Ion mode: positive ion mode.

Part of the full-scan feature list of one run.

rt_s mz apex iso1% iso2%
901 113.517 1.8e1 - -
901 658.598 1.7e1 - -
901 484.495 1.5e1 - -
901 533.462 1.4e1 - -
901 154.968 1.4e1 - -
901 165.988 4.8e1 - -
901 103.956 1.5e1 - -
901 124.964 1.3e1 - -
901 682.156 1.3e1 - -
902 447.243 5.5e1 - -
902 564.545 3.2e1 - -
902 156.992 2.0e1 - -
902 620.605 2.8e1 - -
902 314.270 2.7e1 - -
902 634.624 2.3e1 - -
902 207.019 1.3e1 - -
902 380.332 9.4e0 - -
903 145.958 5.5e1 - -
903 144.984 4.7e1 - -
903 518.467 2.4e1 - -
903 927.216 1.1e1 - -
903 584.623 9.0e0 - -
903 524.509 4.2e1 - -
903 550.529 3.5e1 43 -
903 520.483 3.4e1 - -
903 580.207 1.9e1 - -
903 593.590 1.5e1 - -
903 466.254 1.3e1 - -
903 481.439 9.1e0 - -
904 541.206 5.6e1 - -
904 546.498 3.1e1 - -
904 506.473 2.5e1 - -
904 554.572 2.5e1 - -
904 535.506 1.7e1 - -
904 470.484 1.4e1 - -
904 103.961 1.4e1 - -
904 578.181 1.3e1 - -
904 256.918 2.9e1 - -
904 468.442 2.9e1 - -
904 574.533 2.3e1 - -
904 182.189 2.0e1 - -
904 313.901 1.9e1 - -
904 674.643 1.7e1 - -
904 686.662 1.4e1 - -
904 495.474 1.4e1 - -
905 641.126 2.4e1 - -
905 596.605 2.9e1 - -
905 543.203 2.7e1 - -
905 606.594 2.7e1 59 -
905 492.456 2.2e1 50 -
905 163.987 1.8e1 - -
905 549.518 1.4e1 - -
905 527.541 1.1e1 - -
905 528.551 9.5e0 - -
906 101.508 5.0e1 - -
906 526.516 3.6e1 - -
906 117.965 3.0e1 - -
906 540.554 2.6e1 - -
906 449.274 2.2e1 - -
906 137.966 2.0e1 - -
906 154.967 1.6e1 - -
906 504.449 1.5e1 - -
906 635.636 1.4e1 - -
906 207.016 1.3e1 - -
906 401.287 9.1e0 - -
906 508.479 4.1e1 - -
906 286.905 3.6e1 - -
906 539.198 3.5e1 - -
906 632.608 2.7e1 - -
906 246.880 1.7e1 - -
907 480.447 2.3e1 - -
907 605.584 1.8e1 - -
907 533.482 1.5e1 - -
907 549.502 1.3e1 - -
907 468.452 2.4e1 - -
907 285.906 2.0e1 - -
907 579.570 1.6e1 - -
907 559.485 1.3e1 - -
908 465.254 4.0e1 - -
908 302.980 3.2e1 - -
908 482.470 2.8e1 - -
908 553.563 1.7e1 - -
908 649.639 1.7e1 - -
908 583.604 1.5e1 - -
908 672.639 1.3e1 - -
908 110.018 5.5e1 - -
908 602.562 2.5e1 - -
908 632.597 2.5e1 - -
908 589.558 1.8e1 - -
908 112.965 1.6e1 - -
908 178.997 1.6e1 - -
908 647.631 1.4e1 - -
909 138.979 5.0e1 - -
909 113.966 4.1e1 - -
909 256.912 4.0e1 - -
909 117.958 3.0e1 - -
909 560.507 2.6e1 - -
909 485.283 2.6e1 - -
909 302.975 2.2e1 - -
909 124.960 1.4e1 - -
909 538.534 4.2e1 - -
909 537.520 2.6e1 - -
909 518.459 1.8e1 - -
909 504.440 1.6e1 - -
909 185.984 1.5e1 - -
909 101.964 1.4e1 - -
910 646.616 2.7e1 - -
910 648.641 2.8e1 - -
910 650.634 2.8e1 - -
910 575.532 1.7e1 - -
910 664.664 1.6e1 - -
910 645.598 1.6e1 - -
910 478.437 1.3e1 - -
910 495.821 8.8e0 - -
911 524.514 5.3e1 - -
911 496.487 3.8e1 - -
911 156.990 2.8e1 - -
911 715.188 2.1e1 - -
911 111.276 1.7e1 - -
911 178.989 1.5e1 - -
911 468.272 1.2e1 - -
911 354.924 9.1e0 - -
911 541.199 5.5e1 - -
911 512.516 3.4e1 - -
911 494.470 2.9e1 - -
911 158.971 2.1e1 - -
911 525.500 2.1e1 - -
911 623.616 1.6e1 - -
912 526.526 3.2e1 - -
912 688.650 2.0e1 - -
912 536.519 4.2e1 - -
912 534.498 4.0e1 - -
912 574.526 3.2e1 - -
912 100.959 2.8e1 - -
912 602.555 2.5e1 - -
912 565.545 2.5e1 - -
912 595.598 1.9e1 - -
912 505.457 1.2e1 - -
913 550.534 5.0e1 - -
913 548.508 4.8e1 - -
913 142.990 4.1e1 - -
913 286.907 3.1e1 - -
913 523.493 2.0e1 - -
913 687.118 1.3e1 - -
913 163.991 1.3e1 - -
913 109.516 1.2e1 - -
913 684.131 1.2e1 - -
913 701.676 9.1e0 - -
913 590.570 4.4e1 - -
913 578.568 4.1e1 - -
913 540.542 3.9e1 - -
913 566.565 3.8e1 - -
913 244.886 2.1e1 - -
913 207.011 1.5e1 - -
913 554.435 1.2e1 - -
913 187.981 1.0e1 - -
914 592.583 3.7e1 - -
914 117.958 2.5e1 - -
914 650.660 2.2e1 - -
914 660.642 2.0e1 - -
914 635.654 1.4e1 - -
914 241.887 4.4e1 - -
914 484.497 3.3e1 - -
914 178.992 1.6e1 - -
914 147.948 1.3e1 - -
915 606.595 4.1e1 - -
915 624.625 2.7e1 - -
915 313.906 2.6e1 - -
915 551.536 2.4e1 - -
915 137.969 2.3e1 - -
915 572.523 2.3e1 - -
915 623.633 2.0e1 - -
915 300.897 1.1e1 - -
915 536.512 4.8e1 - -
915 636.636 2.8e1 - -
915 338.337 2.5e1 - -
915 102.508 2.1e1 - -
915 480.449 2.0e1 - -
915 113.516 1.6e1 - -
915 665.661 1.5e1 - -
915 486.298 9.1e0 - -
916 552.545 4.9e1 46 -
916 494.806 2.9e1 - -
916 644.613 2.6e1 - -
916 549.509 2.4e1 - -
916 109.520 1.9e1 - -
916 598.527 1.8e1 - -
916 408.358 1.8e1 - -
916 101.966 1.5e1 - -
916 663.659 1.2e1 - -
916 101.009 5.0e1 - -
916 548.517 4.9e1 - -
916 103.958 2.4e1 - -
916 628.583 2.2e1 - -
916 521.480 1.9e1 - -
916 470.468 1.8e1 - -
916 285.917 1.3e1 - -
917 498.496 3.0e1 - -
917 508.271 2.0e1 - -
917 511.496 1.9e1 - -
917 541.212 3.5e1 - -
917 113.964 3.5e1 - -
917 622.637 3.3e1 - -
917 518.473 2.3e1 - -
917 167.984 2.3e1 - -
917 507.473 2.0e1 - -
917 182.190 1.8e1 - -
917 187.981 1.0e1 - -
917 170.096 9.6e0 - -
918 604.581 4.4e1 - -
918 512.507 3.5e1 - -
918 616.571 3.4e1 - -
918 642.592 1.8e1 - -
918 617.586 1.5e1 - -
918 112.964 1.4e1 - -
918 680.685 1.3e1 - -
918 522.496 4.5e1 - -
918 580.564 3.8e1 - -
919 648.642 2.8e1 - -
919 535.499 2.3e1 - -
919 572.507 2.7e1 - -
919 484.483 2.5e1 - -
919 149.029 1.1e1 - -
920 605.583 2.3e1 - -
920 715.194 2.3e1 40 -
920 504.447 1.6e1 - -
920 449.267 1.1e1 - -
920 608.608 4.7e1 - -
920 579.558 3.2e1 - -
920 623.639 2.0e1 - -
920 591.564 1.8e1 - -
921 506.466 3.2e1 - -
921 610.625 3.2e1 - -
921 114.016 3.2e1 - -
921 182.194 1.6e1 - -
921 110.520 1.5e1 - -
921 357.255 1.4e1 - -
921 547.499 1.3e1 - -
921 526.528 5.3e1 - -
921 550.531 5.0e1 - -
921 241.886 3.9e1 - -
921 540.541 3.9e1 - -
921 541.544 2.3e1 - -
921 136.025 1.8e1 - -
921 111.279 1.5e1 - -
921 188.976 1.3e1 - -
922 520.491 3.9e1 - -
922 614.546 3.5e1 - -
922 600.552 2.5e1 - -
922 576.546 4.6e1 - -
922 142.992 3.9e1 - -
922 441.321 1.7e1 - -
922 125.976 1.7e1 - -
922 124.967 1.2e1 - -
922 136.018 1.0e1 - -
923 482.458 3.3e1 - -
923 565.545 3.3e1 - -
923 539.533 3.1e1 - -
923 635.622 2.1e1 - -
923 658.623 2.0e1 - -
923 597.608 1.8e1 - -
923 336.317 1.2e1 - -
923 522.501 4.2e1 - -
923 546.501 3.2e1 - -
923 621.603 2.5e1 - -
923 495.466 1.9e1 - -
923 401.283 1.6e1 - -
923 178.991 1.6e1 - -
923 109.520 1.3e1 - -
924 284.912 5.6e1 - -
924 568.578 4.3e1 - -
924 648.635 3.4e1 - -
924 660.631 2.5e1 - -
924 579.572 2.4e1 - -
924 521.480 2.0e1 - -
924 109.522 1.8e1 - -
924 542.565 1.7e1 - -
924 612.652 1.5e1 - -
924 466.440 1.5e1 - -
924 172.988 1.0e1 - -
924 532.476 2.8e1 - -
924 137.966 2.6e1 - -
924 577.556 2.5e1 - -
924 523.500 2.3e1 - -
924 480.449 2.2e1 - -
925 594.587 4.6e1 - -
925 632.602 3.5e1 - -
925 619.589 2.7e1 - -
925 581.582 2.6e1 - -
925 244.889 2.3e1 - -
925 580.203 1.3e1 - -
925 102.127 1.2e1 - -
925 415.291 1.1e1 - -
925 472.468 1.0e1 - -
925 524.510 4.9e1 - -
925 634.627 3.9e1 - -
925 600.538 2.6e1 - -
925 113.519 1.9e1 - -
925 665.660 1.7e1 - -
925 712.687 9.1e0 - -
926 538.531 5.5e1 - -
926 540.540 5.1e1 - -
926 510.494 4.9e1 - -
926 636.630 3.6e1 - -
926 117.957 2.6e1 - -
926 509.488 2.1e1 - -
926 541.205 2.1e1 - -
926 622.624 4.9e1 - -
926 537.515 3.2e1 - -
926 609.604 2.5e1 - -
926 182.187 1.9e1 - -
926 584.506 1.5e1 - -
926 124.965 1.5e1 - -
927 507.269 5.1e1 - -
927 145.959 5.1e1 - -
927 101.508 4.8e1 - -
927 518.471 3.0e1 - -
927 673.643 2.2e1 - -
927 589.546 1.7e1 - -
927 654.583 1.3e1 - -
927 594.600 4.7e1 - -
927 241.888 3.5e1 - -
927 596.609 3.4e1 - -
927 635.638 2.5e1 - -
927 483.466 1.4e1 - -
927 163.990 1.3e1 - -
928 606.600 4.6e1 - -
928 508.473 3.6e1 - -
928 539.538 2.6e1 - -
928 672.638 2.3e1 - -
928 521.493 2.3e1 - -
928 156.993 2.1e1 - -
928 167.986 1.5e1 - -
928 530.464 1.2e1 - -
928 485.467 9.1e0 - -
928 580.569 5.5e1 - -
928 453.788 4.6e1 - -
928 663.653 2.0e1 - -
928 156.986 1.9e1 - -
928 487.357 1.3e1 - -
928 105.956 9.9e0 - -
929 648.645 4.0e1 - -
929 603.565 2.1e1 - -
929 492.447 1.6e1 - -
929 560.516 3.9e1 - -
929 549.517 3.7e1 - -
929 609.615 3.1e1 - -
929 584.605 2.3e1 - -
929 637.632 2.3e1 - -
929 556.580 2.2e1 - -
929 207.019 9.4e0 - -
930 145.954 5.1e1 - -
930 313.267 4.7e1 - -
930 660.642 3.2e1 - -
930 535.503 2.9e1 - -
930 113.965 2.9e1 - -
930 605.571 2.6e1 - -
930 256.914 2.3e1 - -
930 499.497 2.0e1 - -
930 645.610 1.6e1 - -
930 497.494 1.3e1 - -
930 454.437 1.3e1 - -
931 630.584 3.5e1 - -
931 498.495 3.5e1 - -
931 624.640 3.1e1 - -
931 492.457 1.8e1 - -
931 429.312 1.7e1 - -
931 456.451 1.4e1 - -
931 335.280 1.1e1 - -
931 338.345 4.5e1 - -
931 602.553 4.4e1 - -
931 534.491 4.3e1 - -
931 588.543 4.2e1 - -
931 650.661 3.3e1 - -
931 286.901 2.9e1 - -
931 511.499 2.1e1 - -
931 154.993 1.1e1 - -
932 186.980 5.4e1 - -
932 617.575 2.1e1 - -
932 542.578 2.1e1 - -
932 478.432 1.9e1 - -
932 677.666 1.2e1 - -
932 540.544 5.4e1 48 -
932 610.621 4.2e1 - -
932 660.633 3.5e1 - -
932 567.570 3.2e1 - -
932 541.199 1.7e1 - -
933 590.565 5.6e1 - -
933 632.606 4.6e1 - -
933 506.463 2.2e1 - -
933 113.521 1.5e1 - -
933 422.361 1.1e1 - -
933 171.150 8.3e0 - -
933 568.575 4.8e1 - -
934 554.563 5.6e1 - -
934 522.494 5.1e1 - -
934 284.908 5.0e1 - -
934 553.553 3.6e1 - -
934 593.586 3.0e1 - -
934 591.544 2.2e1 - -
